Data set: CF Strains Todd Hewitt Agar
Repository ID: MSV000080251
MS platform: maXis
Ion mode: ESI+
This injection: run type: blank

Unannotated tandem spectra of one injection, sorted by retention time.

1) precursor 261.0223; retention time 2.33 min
(98.974, 19) (113.991, 11) (120.053, 13)
(131.002, 100) (132.005, 11) (136.074, 11)
(149.014, 44) (149.035, 13) (168.981, 12)
(175.071, 11) (176.006, 14) (177.011, 12)
(184.990, 12) (186.966, 14) (194.031, 11)
(194.990, 12) (217.056, 14) (223.049, 12)

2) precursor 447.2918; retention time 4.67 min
(128.892, 12) (131.000, 13) (147.116, 13)
(178.954, 11) (186.994, 14) (188.961, 11)
(217.003, 17) (239.956, 14) (257.973, 17)
(290.003, 13) (292.955, 14) (296.871, 12)
(308.131, 13) (322.248, 15) (356.924, 17)
(426.987, 12) (445.256, 17) (447.293, 100)

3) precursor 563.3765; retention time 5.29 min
(130.999, 15) (140.994, 16) (225.985, 14)
(233.964, 21) (276.920, 16) (280.068, 15)
(316.949, 14) (327.939, 14) (378.834, 22)
(380.011, 16) (384.453, 20) (384.999, 21)
(404.961, 14) (409.051, 17) (433.290, 15)
(435.943, 14) (439.061, 17) (563.379, 100)

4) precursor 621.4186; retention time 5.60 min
(117.092, 9) (131.004, 15) (167.079, 9)
(191.113, 8) (195.002, 9) (210.892, 8)
(223.054, 9) (276.914, 10) (303.047, 11)
(305.986, 10) (440.541, 15) (454.160, 10)
(532.006, 8) (533.006, 8) (603.348, 8)
(619.094, 8) (619.332, 8) (621.419, 100)

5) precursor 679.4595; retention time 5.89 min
(98.978, 12) (112.987, 11) (140.035, 11)
(147.003, 11) (151.011, 13) (173.989, 12)
(175.132, 10) (193.088, 11) (210.998, 14)
(326.077, 13) (358.807, 11) (363.120, 13)
(371.111, 12) (374.985, 14) (524.867, 11)
(569.968, 11) (615.991, 11) (679.455, 100)

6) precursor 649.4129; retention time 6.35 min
(135.030, 11) (149.017, 15) (320.953, 10)
(327.133, 10) (328.904, 15) (373.163, 10)
(422.034, 13) (424.717, 12) (448.176, 10)
(479.001, 10) (491.927, 16) (492.809, 10)
(523.138, 14) (551.110, 13) (603.410, 10)
(603.513, 15) (614.344, 13) (649.415, 100)

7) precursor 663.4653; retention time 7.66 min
(112.985, 17) (117.025, 15) (128.960, 9)
(293.186, 9) (356.075, 16) (364.945, 16)
(367.376, 10) (391.226, 13) (392.997, 14)
(400.974, 14) (419.172, 11) (495.058, 12)
(547.267, 10) (563.141, 10) (637.098, 12)
(660.255, 12) (661.523, 11) (663.461, 100)

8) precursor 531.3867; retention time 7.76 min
(121.099, 8) (130.082, 5) (176.064, 5)
(201.117, 7) (258.986, 11) (297.241, 7)
(357.142, 9) (382.849, 7) (389.215, 7)
(392.950, 6) (418.168, 7) (427.036, 6)
(437.185, 8) (469.358, 8) (480.992, 8)
(482.393, 5) (527.458, 6) (531.386, 100)

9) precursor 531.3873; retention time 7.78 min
(117.092, 10) (123.117, 10) (141.077, 10)
(151.002, 10) (158.978, 7) (211.114, 7)
(247.979, 11) (252.880, 8) (331.900, 8)
(339.032, 8) (363.193, 8) (371.184, 8)
(406.919, 8) (421.287, 9) (471.237, 8)
(493.325, 7) (529.340, 7) (531.386, 100)

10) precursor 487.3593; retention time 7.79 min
(93.071, 10) (99.984, 9) (107.909, 7)
(163.054, 9) (203.013, 8) (242.008, 13)
(247.963, 8) (249.035, 11) (298.246, 11)
(303.082, 7) (334.887, 11) (334.985, 11)
(336.038, 7) (367.265, 9) (397.185, 9)
(423.121, 7) (473.393, 11) (487.359, 100)

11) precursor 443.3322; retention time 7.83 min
(79.057, 12) (131.000, 6) (167.151, 11)
(174.107, 9) (177.041, 8) (183.113, 7)
(240.942, 10) (244.171, 6) (254.885, 9)
(265.174, 6) (302.947, 14) (331.172, 7)
(333.993, 9) (352.998, 7) (387.863, 6)
(438.274, 5) (440.691, 5) (443.334, 100)

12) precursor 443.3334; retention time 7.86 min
(115.036, 7) (164.930, 6) (175.030, 7)
(184.974, 5) (188.055, 6) (210.969, 5)
(212.027, 5) (223.042, 6) (230.149, 8)
(249.070, 4) (296.942, 6) (297.097, 8)
(338.030, 3) (377.724, 7) (392.414, 8)
(441.037, 7) (441.313, 6) (443.332, 100)

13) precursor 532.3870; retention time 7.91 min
(133.083, 15) (188.956, 19) (233.174, 19)
(234.177, 17) (244.871, 16) (260.113, 18)
(271.079, 19) (291.215, 14) (310.225, 20)
(312.034, 14) (351.077, 20) (357.186, 14)
(383.004, 14) (413.287, 19) (415.319, 14)
(475.375, 16) (530.758, 17) (532.385, 100)

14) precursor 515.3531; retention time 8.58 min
(182.938, 10) (184.887, 11) (186.111, 15)
(196.871, 9) (204.984, 11) (242.284, 11)
(256.266, 21) (311.287, 10) (317.051, 10)
(320.818, 13) (341.780, 10) (460.123, 12)
(463.040, 11) (464.225, 11) (496.714, 11)
(513.336, 12) (513.535, 10) (515.352, 100)

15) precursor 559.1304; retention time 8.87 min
(87.042, 9) (176.067, 16) (181.961, 7)
(228.022, 7) (266.199, 9) (266.994, 9)
(326.160, 8) (335.250, 8) (335.969, 7)
(340.781, 8) (367.174, 9) (433.336, 7)
(441.313, 8) (485.012, 8) (491.504, 8)
(519.326, 9) (557.368, 7) (559.129, 100)

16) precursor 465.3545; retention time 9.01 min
(106.116, 9) (185.928, 9) (197.081, 9)
(198.966, 11) (207.035, 10) (264.107, 11)
(283.281, 11) (286.849, 10) (295.000, 11)
(298.967, 11) (322.976, 8) (332.157, 8)
(339.223, 9) (353.229, 11) (381.178, 10)
(381.360, 10) (441.271, 10) (465.355, 100)

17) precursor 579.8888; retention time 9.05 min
(87.042, 100) (170.024, 38) (197.117, 51)
(198.913, 36) (200.120, 47) (203.127, 93)
(221.143, 47) (229.143, 52) (239.236, 35)
(245.110, 45) (261.179, 54) (263.704, 44)
(311.992, 45) (319.203, 51) (359.195, 39)
(475.280, 37) (477.406, 47) (543.330, 44)

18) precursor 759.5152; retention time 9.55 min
(87.046, 13) (104.110, 15) (164.007, 13)
(184.074, 100) (184.893, 13) (186.122, 20)
(187.127, 13) (195.002, 55) (208.887, 14)
(229.140, 19) (302.967, 15) (441.129, 15)
(518.918, 13) (571.023, 14) (572.701, 13)
(591.521, 13) (756.970, 16) (757.998, 14)

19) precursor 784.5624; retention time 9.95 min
(89.909, 30) (99.077, 28) (117.093, 100)
(117.111, 29) (157.106, 31) (175.133, 74)
(181.982, 27) (186.123, 73) (187.129, 39)
(215.146, 55) (264.182, 29) (273.178, 30)
(278.308, 27) (291.212, 36) (337.095, 28)
(535.873, 27) (704.092, 26) (782.563, 34)

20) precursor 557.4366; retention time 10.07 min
(82.943, 15) (124.088, 14) (152.147, 13)
(162.902, 15) (163.001, 18) (164.124, 13)
(175.032, 16) (176.059, 13) (177.068, 15)
(184.890, 13) (285.823, 15) (346.792, 19)
(392.245, 14) (457.274, 26) (488.340, 14)
(515.317, 19) (541.770, 13) (557.438, 100)

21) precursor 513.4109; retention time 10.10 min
(147.000, 12) (148.915, 13) (181.958, 13)
(184.887, 18) (185.887, 12) (190.904, 13)
(199.932, 14) (216.915, 12) (228.231, 12)
(256.263, 29) (283.261, 26) (284.264, 16)
(336.798, 17) (363.789, 22) (377.299, 14)
(415.809, 14) (511.390, 19) (513.415, 100)

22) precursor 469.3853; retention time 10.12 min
(101.058, 10) (110.032, 9) (175.024, 11)
(184.893, 7) (226.879, 12) (229.004, 7)
(254.118, 9) (284.920, 9) (285.803, 7)
(294.819, 9) (303.826, 8) (336.804, 7)
(389.113, 10) (425.275, 9) (429.319, 9)
(466.288, 12) (466.361, 13) (469.387, 100)

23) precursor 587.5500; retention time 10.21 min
(82.948, 16) (133.085, 16) (175.031, 13)
(184.892, 14) (185.894, 15) (207.874, 15)
(226.956, 18) (248.791, 15) (255.905, 16)
(282.275, 16) (282.793, 14) (323.959, 14)
(337.961, 14) (350.211, 15) (418.124, 15)
(460.306, 14) (519.372, 15) (587.552, 100)

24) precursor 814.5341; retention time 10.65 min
(87.044, 32) (117.094, 17) (176.064, 16)
(193.112, 21) (200.123, 18) (229.139, 49)
(251.141, 18) (306.980, 19) (351.230, 21)
(377.271, 18) (381.826, 18) (481.938, 21)
(512.345, 26) (662.453, 17) (810.513, 19)
(812.058, 16) (812.418, 16) (814.528, 100)

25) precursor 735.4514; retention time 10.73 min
(119.090, 16) (157.129, 16) (179.111, 13)
(184.073, 23) (206.138, 16) (242.286, 13)
(299.252, 13) (301.941, 15) (310.839, 17)
(319.274, 19) (321.955, 13) (507.292, 16)
(559.543, 15) (591.551, 15) (696.459, 14)
(719.515, 16) (733.474, 23) (735.450, 100)

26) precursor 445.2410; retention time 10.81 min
(89.993, 12) (90.975, 9) (114.087, 9)
(175.045, 9) (176.069, 16) (178.074, 11)
(255.870, 9) (261.899, 9) (318.131, 12)
(319.011, 10) (341.199, 10) (353.230, 10)
(354.224, 11) (399.233, 18) (400.238, 9)
(401.288, 11) (443.325, 22) (445.238, 100)

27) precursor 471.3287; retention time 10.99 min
(107.964, 9) (176.061, 12) (177.031, 11)
(177.068, 10) (229.104, 8) (286.809, 8)
(295.916, 8) (303.130, 8) (316.807, 10)
(316.942, 9) (343.248, 12) (345.239, 9)
(371.173, 13) (429.331, 8) (468.565, 11)
(469.347, 10) (469.382, 13) (471.330, 100)

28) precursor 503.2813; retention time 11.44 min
(107.969, 21) (149.973, 12) (175.034, 11)
(176.067, 11) (177.036, 10) (184.892, 17)
(211.030, 14) (228.190, 12) (303.162, 13)
(320.861, 10) (371.158, 10) (399.241, 30)
(437.235, 11) (457.282, 28) (501.340, 19)
(501.373, 11) (501.519, 11) (503.283, 100)

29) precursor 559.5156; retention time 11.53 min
(90.979, 10) (120.987, 10) (158.961, 17)
(176.064, 19) (184.887, 9) (226.952, 9)
(269.856, 12) (283.265, 11) (323.165, 11)
(357.145, 10) (372.031, 11) (373.951, 10)
(515.319, 18) (529.097, 11) (534.341, 11)
(557.381, 18) (557.433, 17) (559.516, 100)

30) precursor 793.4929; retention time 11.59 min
(115.083, 15) (128.030, 13) (175.038, 14)
(177.045, 13) (226.952, 20) (227.948, 15)
(228.957, 13) (243.173, 18) (337.075, 15)
(385.242, 16) (420.881, 19) (422.853, 14)
(570.854, 14) (589.354, 14) (665.474, 25)
(756.481, 16) (791.845, 14) (793.486, 100)

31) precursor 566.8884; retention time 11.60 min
(135.003, 25) (158.966, 27) (159.104, 13)
(176.067, 16) (202.841, 13) (226.952, 100)
(281.295, 23) (282.278, 27) (294.939, 18)
(299.311, 23) (309.327, 16) (311.312, 17)
(327.342, 21) (329.007, 13) (329.346, 13)
(395.027, 17) (430.927, 15) (564.663, 18)

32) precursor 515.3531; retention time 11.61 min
(90.977, 12) (176.061, 23) (190.871, 12)
(228.235, 14) (257.262, 17) (274.274, 13)
(281.038, 12) (283.263, 34) (311.294, 12)
(313.096, 15) (323.162, 14) (336.801, 17)
(375.152, 12) (469.321, 13) (512.513, 13)
(512.563, 13) (513.497, 14) (515.355, 100)

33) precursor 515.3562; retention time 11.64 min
(90.974, 13) (140.068, 13) (175.039, 15)
(176.067, 32) (177.047, 16) (184.888, 14)
(185.136, 15) (216.916, 12) (226.954, 14)
(283.271, 22) (284.266, 16) (313.205, 23)
(381.847, 15) (426.805, 16) (470.319, 13)
(471.324, 13) (513.408, 13) (515.354, 100)

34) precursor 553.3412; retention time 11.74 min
(90.978, 22) (106.965, 12) (158.960, 17)
(159.959, 10) (175.956, 10) (176.061, 28)
(216.922, 13) (226.950, 13) (249.022, 10)
(280.914, 10) (358.988, 10) (510.902, 10)
(530.348, 11) (531.349, 11) (550.628, 100)
(551.357, 12) (551.433, 10) (551.634, 29)

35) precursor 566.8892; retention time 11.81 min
(158.964, 16) (161.021, 12) (162.050, 16)
(163.001, 12) (224.225, 13) (226.952, 100)
(270.981, 15) (276.940, 16) (282.277, 23)
(284.289, 14) (302.819, 13) (309.333, 12)
(310.304, 13) (327.334, 13) (327.381, 13)
(390.259, 14) (525.412, 13) (564.602, 15)

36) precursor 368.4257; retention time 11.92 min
(90.970, 11) (107.971, 9) (109.102, 12)
(123.045, 12) (134.014, 13) (162.047, 8)
(176.037, 13) (176.063, 23) (183.186, 7)
(184.173, 11) (200.200, 7) (203.862, 13)
(204.063, 9) (216.922, 7) (287.079, 11)
(324.333, 24) (325.317, 11) (368.429, 100)

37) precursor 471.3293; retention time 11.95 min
(90.979, 13) (99.044, 9) (116.055, 11)
(134.998, 11) (174.945, 11) (176.062, 10)
(185.897, 10) (200.954, 10) (211.031, 15)
(218.920, 15) (227.168, 11) (241.023, 11)
(329.252, 9) (333.028, 11) (336.983, 10)
(380.314, 11) (425.313, 10) (471.331, 100)

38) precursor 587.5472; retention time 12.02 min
(55.052, 12) (132.986, 10) (158.965, 10)
(162.060, 11) (176.067, 11) (216.917, 20)
(218.917, 12) (226.955, 9) (288.967, 11)
(354.939, 10) (385.162, 11) (405.396, 11)
(465.518, 9) (493.466, 9) (566.395, 10)
(574.314, 10) (585.465, 19) (587.547, 100)

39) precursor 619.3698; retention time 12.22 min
(110.080, 17) (168.096, 20) (186.125, 19)
(216.919, 16) (222.974, 14) (226.951, 29)
(243.951, 15) (255.019, 22) (255.238, 16)
(312.038, 15) (317.923, 16) (333.935, 16)
(482.991, 16) (582.222, 15) (616.571, 24)
(617.398, 25) (617.581, 21) (619.364, 100)

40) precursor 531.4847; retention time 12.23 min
(74.940, 8) (90.976, 30) (107.088, 9)
(111.121, 8) (120.987, 9) (135.000, 10)
(158.965, 18) (162.047, 8) (176.067, 15)
(189.013, 9) (226.949, 30) (283.053, 9)
(348.931, 9) (443.734, 8) (461.739, 9)
(485.374, 12) (529.354, 14) (531.484, 100)

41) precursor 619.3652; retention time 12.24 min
(140.068, 16) (158.019, 22) (158.965, 15)
(162.048, 25) (176.066, 19) (228.959, 15)
(266.922, 14) (293.210, 16) (319.047, 16)
(336.329, 14) (343.207, 15) (397.296, 14)
(406.786, 14) (573.351, 22) (615.583, 21)
(616.577, 19) (617.584, 15) (619.369, 100)

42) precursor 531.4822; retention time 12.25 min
(90.974, 8) (128.948, 7) (130.038, 7)
(134.015, 7) (135.002, 7) (158.963, 29)
(181.949, 8) (190.895, 7) (194.016, 8)
(226.956, 12) (227.085, 7) (301.145, 7)
(315.191, 7) (330.730, 10) (471.209, 7)
(475.751, 9) (529.406, 8) (531.483, 100)

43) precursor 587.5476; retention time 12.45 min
(80.949, 11) (162.998, 7) (200.945, 7)
(218.938, 7) (226.951, 14) (244.156, 7)
(263.159, 7) (321.973, 7) (333.017, 9)
(349.003, 7) (385.179, 8) (405.013, 7)
(459.314, 7) (461.036, 9) (516.214, 8)
(565.382, 7) (585.537, 7) (587.545, 100)

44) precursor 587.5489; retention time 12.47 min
(90.975, 10) (132.982, 12) (158.965, 29)
(162.048, 15) (175.037, 12) (176.064, 19)
(182.890, 11) (216.922, 28) (222.977, 11)
(226.951, 10) (242.900, 11) (368.982, 11)
(457.206, 11) (541.387, 10) (553.353, 13)
(566.766, 12) (575.726, 10) (587.551, 100)

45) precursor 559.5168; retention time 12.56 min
(44.994, 13) (90.975, 18) (135.003, 16)
(143.058, 13) (158.965, 23) (175.027, 14)
(176.067, 14) (184.885, 14) (215.125, 13)
(216.920, 24) (226.947, 21) (357.161, 16)
(378.123, 14) (403.231, 16) (515.315, 28)
(519.853, 14) (557.463, 14) (559.520, 100)

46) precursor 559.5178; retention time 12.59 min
(90.975, 14) (122.981, 12) (162.051, 30)
(170.997, 13) (184.885, 13) (200.953, 14)
(216.922, 38) (226.953, 26) (235.204, 12)
(298.847, 17) (427.184, 14) (431.005, 17)
(457.272, 17) (515.315, 38) (517.100, 14)
(533.327, 12) (557.423, 16) (559.521, 100)

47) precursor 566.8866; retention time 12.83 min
(158.967, 12) (178.051, 10) (205.018, 10)
(226.951, 100) (227.964, 11) (243.020, 10)
(243.948, 11) (260.036, 12) (261.070, 11)
(266.977, 11) (298.026, 10) (312.037, 13)
(327.334, 11) (347.985, 10) (362.926, 18)
(366.979, 10) (432.140, 10) (495.358, 10)

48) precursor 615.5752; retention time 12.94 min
(87.042, 10) (158.965, 11) (174.051, 9)
(175.027, 9) (176.065, 10) (216.917, 16)
(226.951, 18) (236.876, 11) (256.913, 9)
(273.009, 10) (312.040, 9) (316.837, 10)
(479.017, 9) (481.269, 15) (500.013, 10)
(606.792, 9) (612.412, 11) (615.574, 100)

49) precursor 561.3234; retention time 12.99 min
(90.977, 14) (140.975, 11) (163.033, 10)
(175.034, 21) (187.096, 10) (242.289, 10)
(255.157, 9) (312.290, 11) (330.849, 10)
(360.258, 10) (373.124, 11) (425.926, 13)
(491.405, 10) (536.861, 10) (545.537, 10)
(559.377, 63) (559.516, 100) (561.325, 81)

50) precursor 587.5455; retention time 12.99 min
(80.947, 14) (90.977, 13) (131.172, 14)
(132.991, 12) (158.960, 12) (158.983, 11)
(172.975, 11) (181.947, 11) (216.925, 18)
(226.948, 30) (279.186, 12) (344.009, 12)
(352.971, 13) (459.318, 15) (483.077, 12)
(486.978, 11) (584.394, 13) (587.546, 100)

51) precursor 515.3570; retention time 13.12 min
(107.965, 23) (142.944, 15) (158.963, 25)
(176.067, 20) (177.073, 13) (184.887, 18)
(226.898, 13) (240.863, 15) (256.266, 18)
(257.279, 18) (283.260, 29) (284.269, 12)
(469.323, 16) (471.425, 11) (474.373, 14)
(482.412, 13) (513.516, 11) (515.358, 100)

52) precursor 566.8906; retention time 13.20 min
(90.976, 47) (158.965, 77) (174.074, 11)
(174.956, 13) (193.207, 13) (218.923, 9)
(223.851, 9) (226.952, 100) (227.018, 17)
(227.952, 17) (230.933, 9) (284.300, 9)
(294.941, 11) (352.873, 10) (362.922, 13)
(380.838, 9) (502.781, 9) (564.635, 9)
